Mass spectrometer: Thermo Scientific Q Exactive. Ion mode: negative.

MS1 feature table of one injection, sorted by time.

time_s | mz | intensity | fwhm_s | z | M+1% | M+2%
212 | 269.248 | 3.4e4 | 64 | - | - | -
212 | 391.197 | 3.4e4 | 28 | - | - | -
212 | 129.075 | 3.1e4 | 29 | - | - | -
213 | 150.039 | 7.8e4 | 29 | - | - | -
213 | 253.217 | 3.5e4 | 76 | - | - | -
213 | 157.872 | 2.9e4 | 13 | - | - | -
214 | 140.963 | 1.8e5 | 21 | - | - | -
214 | 142.998 | 4.1e4 | 6 | - | - | -
215 | 166.994 | 5.9e4 | 182 | - | - | -
215 | 161.936 | 4.5e4 | 63 | - | - | -
215 | 151.061 | 4.3e4 | 120 | - | - | -
215 | 213.186 | 4.2e4 | 102 | - | - | -
215 | 166.984 | 3.1e4 | 46 | - | - | -
215 | 109.030 | 2.9e4 | 39 | - | - | -
215 | 126.056 | 1.8e5 | 177 | - | - | -
215 | 167.016 | 3.1e4 | 19 | - | - | -
216 | 141.070 | 1.8e5 | 15 | - | - | -
216 | 277.084 | 3.1e4 | 30 | - | - | -
217 | 164.058 | 1.0e5 | 16 | - | - | -
218 | 193.108 | 3.0e4 | 72 | - | - | -
219 | 130.040 | 2.9e5 | 4 | - | - | -
219 | 245.043 | 2.2e5 | 44 | - | - | -
219 | 146.046 | 3.9e4 | 21 | - | - | -
219 | 182.921 | 2.8e4 | 6 | - | - | -
221 | 149.061 | 4.9e4 | 136 | - | - | -
221 | 99.020 | 3.0e4 | 26 | - | - | -
222 | 130.135 | 2.9e5 | 3 | - | - | -
222 | 141.071 | 1.8e5 | 5 | - | - | -
222 | 124.052 | 1.5e5 | 4 | - | - | -
224 | 142.998 | 3.7e4 | 17 | - | - | -
224 | 156.060 | 3.0e4 | 102 | - | - | -
224 | 165.034 | 2.5e5 | 30 | - | - | -
224 | 246.981 | 3.4e4 | 32 | - | - | -
225 | 204.970 | 3.1e4 | 35 | - | - | -
226 | 83.001 | 6.2e4 | 12 | - | - | -
226 | 164.000 | 4.2e4 | 73 | - | - | -
227 | 140.963 | 2.0e5 | 17 | - | - | -
227 | 269.964 | 3.7e4 | 13 | - | - | -
227 | 311.975 | 3.1e4 | 17 | - | - | -
228 | 83.049 | 5.8e4 | 4 | - | - | -
228 | 121.073 | 3.4e4 | 4 | - | - | -
229 | 310.996 | 6.3e4 | 30 | - | - | -
230 | 176.093 | 2.1e5 | 26 | - | - | -
230 | 376.968 | 3.3e4 | 38 | - | - | -
231 | 141.070 | 1.9e5 | 6 | - | - | -
231 | 130.135 | 1.5e5 | 8 | - | - | -
231 | 127.007 | 4.2e4 | 17 | - | - | -
231 | 257.103 | 2.9e4 | 23 | - | - | -
231 | 181.135 | 7.7e4 | 146 | - | - | -
231 | 286.978 | 3.6e4 | 22 | - | - | -
232 | 150.023 | 1.6e5 | 11 | - | - | -
232 | 273.000 | 7.6e4 | 22 | - | - | -
232 | 81.953 | 6.5e4 | 13 | - | - | -
232 | 499.051 | 6.0e4 | 7 | - | - | -
232 | 353.007 | 3.4e4 | 35 | - | - | -
233 | 543.015 | 7.3e4 | 11 | - | - | -
233 | 251.018 | 4.8e4 | 9 | - | - | -
233 | 272.007 | 3.9e4 | 19 | - | - | -
233 | 419.957 | 3.8e4 | 7 | - | - | -
233 | 341.979 | 3.8e4 | 9 | - | - | -
233 | 179.989 | 3.7e4 | 19 | - | - | -
233 | 125.007 | 3.3e5 | 14 | - | - | -
233 | 521.033 | 7.3e4 | 9 | - | - | -
234 | 164.035 | 2.6e5 | 42 | - | - | -
234 | 106.981 | 1.1e5 | 14 | - | - | -
234 | 163.040 | 8.0e4 | 29 | - | - | -
234 | 111.947 | 4.1e4 | 16 | - | - | -
234 | 187.003 | 3.7e4 | 14 | - | - | -
234 | 396.018 | 3.2e4 | 11 | - | - | -
234 | 120.018 | 2.9e4 | 12 | - | - | -
234 | 125.004 | 1.4e5 | 14 | - | - | -
234 | 418.000 | 1.2e5 | 14 | - | - | -
235 | 119.050 | 7.9e4 | 31 | - | - | -
235 | 204.942 | 3.5e4 | 28 | - | - | -
235 | 183.005 | 3.1e5 | 45 | - | - | -
235 | 140.964 | 2.0e5 | 7 | - | - | -
235 | 137.987 | 4.0e4 | 16 | - | - | -
236 | 83.001 | 5.4e4 | 16 | - | - | -
236 | 187.072 | 4.8e4 | 11 | - | - | -
236 | 139.023 | 3.2e4 | 32 | - | - | -
236 | 119.934 | 3.0e4 | 16 | - | - | -
236 | 187.107 | 2.9e4 | 74 | - | - | -
237 | 114.936 | 1.7e5 | 26 | - | - | -
237 | 120.980 | 6.1e4 | 20 | - | - | -
237 | 122.025 | 8.6e4 | 63 | - | - | -
237 | 208.025 | 4.6e4 | 29 | - | - | -
237 | 564.997 | 4.4e4 | 14 | - | - | -
238 | 105.961 | 6.5e4 | 156 | - | - | -
239 | 327.063 | 5.0e4 | 27 | - | - | -
240 | 93.035 | 9.4e4 | 180 | - | - | -
240 | 124.052 | 3.0e5 | 5 | - | - | -
240 | 123.964 | 2.3e5 | 5 | - | - | -
240 | 116.112 | 4.6e4 | 8 | - | - | -
240 | 121.073 | 3.3e4 | 7 | - | - | -
241 | 114.936 | 1.6e5 | 4 | - | - | -
244 | 211.000 | 1.4e5 | 36 | - | - | -
244 | 207.990 | 3.1e4 | 47 | - | - | -
247 | 168.013 | 8.9e4 | 31 | - | - | -
247 | 118.970 | 3.0e4 | 15 | - | - | -
248 | 120.035 | 1.7e5 | 148 | - | - | -
249 | 167.016 | 3.8e4 | 28 | - | - | -
249 | 83.050 | 3.0e4 | 11 | - | - | -
250 | 140.964 | 2.2e5 | 3 | - | - | -
250 | 141.071 | 1.9e5 | 4 | - | - | -
250 | 123.964 | 1.6e5 | 3 | - | - | -
250 | 124.052 | 1.3e5 | 4 | - | - | -
250 | 116.032 | 9.4e4 | 4 | - | - | -
250 | 116.112 | 8.2e4 | 4 | - | - | -
252 | 262.070 | 7.6e4 | 42 | - | - | -
253 | 151.023 | 3.4e4 | 14 | - | - | -
255 | 159.939 | 1.2e5 | 65 | - | - | -
255 | 141.071 | 2.4e5 | 3 | - | - | -
256 | 142.998 | 2.9e4 | 7 | - | - | -
257 | 148.906 | 1.2e5 | 19 | - | - | -
257 | 123.964 | 1.7e5 | 5 | - | - | -
257 | 163.015 | 3.4e4 | 45 | - | - | -
258 | 140.964 | 2.5e5 | 5 | - | - | -
258 | 116.032 | 1.6e5 | 5 | - | - | -
258 | 222.016 | 2.3e5 | 39 | - | - | -
260 | 166.014 | 2.1e5 | 44 | - | - | -
261 | 138.020 | 3.0e5 | 178 | - | - | -
261 | 164.042 | 1.6e5 | 54 | - | - | -
261 | 124.905 | 3.2e4 | 17 | - | - | -
261 | 87.003 | 2.9e4 | 30 | - | - | -
261 | 253.031 | 6.6e4 | 28 | - | - | -
261 | 426.198 | 4.2e4 | 20 | - | - | -
261 | 193.025 | 3.7e4 | 39 | - | - | -
261 | 137.072 | 3.4e4 | 123 | - | - | -
261 | 522.321 | 2.9e4 | 4 | - | - | -
262 | 210.016 | 7.2e4 | 24 | - | - | -
262 | 226.019 | 5.1e4 | 27 | - | - | -
262 | 176.984 | 4.0e4 | 33 | - | - | -
262 | 124.052 | 3.2e5 | 7 | - | - | -
262 | 95.025 | 9.8e4 | 145 | - | - | -
263 | 148.040 | 6.6e4 | 41 | - | - | -
263 | 168.030 | 4.8e4 | 20 | - | - | -
263 | 224.031 | 3.2e4 | 15 | - | - | -
264 | 317.160 | 1.0e5 | 15 | - | - | -
264 | 184.098 | 8.6e4 | 18 | - | - | -
264 | 363.203 | 7.8e4 | 9 | - | - | -
264 | 136.040 | 6.0e4 | 34 | - | - | -
264 | 151.051 | 4.8e4 | 23 | - | - | -
264 | 195.077 | 4.6e4 | 15 | - | - | -
264 | 177.092 | 4.5e4 | 118 | - | - | -
264 | 352.213 | 4.5e4 | 7 | - | - | -
264 | 357.192 | 3.9e4 | 15 | - | - | -
264 | 331.140 | 3.9e4 | 8 | - | - | -
264 | 108.022 | 3.8e4 | 47 | - | - | -
264 | 212.060 | 3.6e4 | 10 | - | - | -
264 | 321.192 | 3.4e4 | 9 | - | - | -
264 | 433.244 | 3.2e4 | 9 | - | - | -
264 | 163.988 | 3.2e4 | 81 | - | - | -
264 | 191.108 | 3.2e4 | 85 | - | - | -
264 | 343.176 | 3.0e4 | 6 | - | - | -
264 | 387.202 | 3.0e4 | 9 | - | - | -
264 | 403.234 | 3.0e4 | 8 | - | - | -
264 | 141.071 | 2.8e5 | 13 | - | - | -
264 | 259.119 | 2.8e5 | 25 | 1 | 14 | -
264 | 185.082 | 2.2e5 | 179 | - | - | -
264 | 277.129 | 1.6e5 | 22 | - | - | -
264 | 215.051 | 1.3e5 | 11 | - | - | -
264 | 203.092 | 1.3e5 | 15 | - | - | -
264 | 180.030 | 1.1e5 | 44 | - | - | -
264 | 137.991 | 9.3e4 | 11 | - | - | -
264 | 241.108 | 8.6e4 | 12 | - | - | -
264 | 301.166 | 7.5e4 | 12 | - | - | -
264 | 191.020 | 7.0e4 | 38 | - | - | -
264 | 275.150 | 6.8e4 | 14 | - | - | -
264 | 331.176 | 6.5e4 | 10 | - | - | -
264 | 315.145 | 6.3e4 | 9 | - | - | -
264 | 347.171 | 6.2e4 | 9 | - | - | -
264 | 122.061 | 5.7e4 | 19 | - | - | -
264 | 375.202 | 5.5e4 | 10 | - | - | -
264 | 281.108 | 5.3e4 | 14 | - | - | -
264 | 155.083 | 4.9e4 | 21 | - | - | -
264 | 359.171 | 4.2e4 | 10 | - | - | -
264 | 196.025 | 4.2e4 | 17 | - | - | -
264 | 307.140 | 4.2e4 | 14 | - | - | -
264 | 121.072 | 3.9e4 | 63 | - | - | -
264 | 329.161 | 3.9e4 | 14 | - | - | -
264 | 226.012 | 3.8e4 | 25 | - | - | -
264 | 327.181 | 3.8e4 | 14 | - | - | -
264 | 405.213 | 3.8e4 | 20 | - | - | -
264 | 368.156 | 3.6e4 | 20 | - | - | -
264 | 315.181 | 3.3e4 | 18 | - | - | -
264 | 345.155 | 3.2e4 | 11 | - | - | -
264 | 482.224 | 3.2e4 | 12 | - | - | -
264 | 257.103 | 3.1e4 | 37 | - | - | -
264 | 263.150 | 3.0e4 | 6 | - | - | -
264 | 389.218 | 2.9e4 | 8 | - | - | -
265 | 124.984 | 3.2e5 | 15 | - | - | -
265 | 114.056 | 3.1e5 | 21 | - | - | -
265 | 198.075 | 2.8e5 | 30 | - | - | -
265 | 143.991 | 2.5e5 | 16 | - | - | -
265 | 140.964 | 2.5e5 | 9 | - | - | -
265 | 215.092 | 1.9e5 | 92 | - | - | -
265 | 151.040 | 1.8e5 | 181 | - | - | -
265 | 127.040 | 1.5e5 | 180 | - | - | -
265 | 305.161 | 1.1e5 | 9 | - | - | -
265 | 243.124 | 9.7e4 | 39 | - | - | -
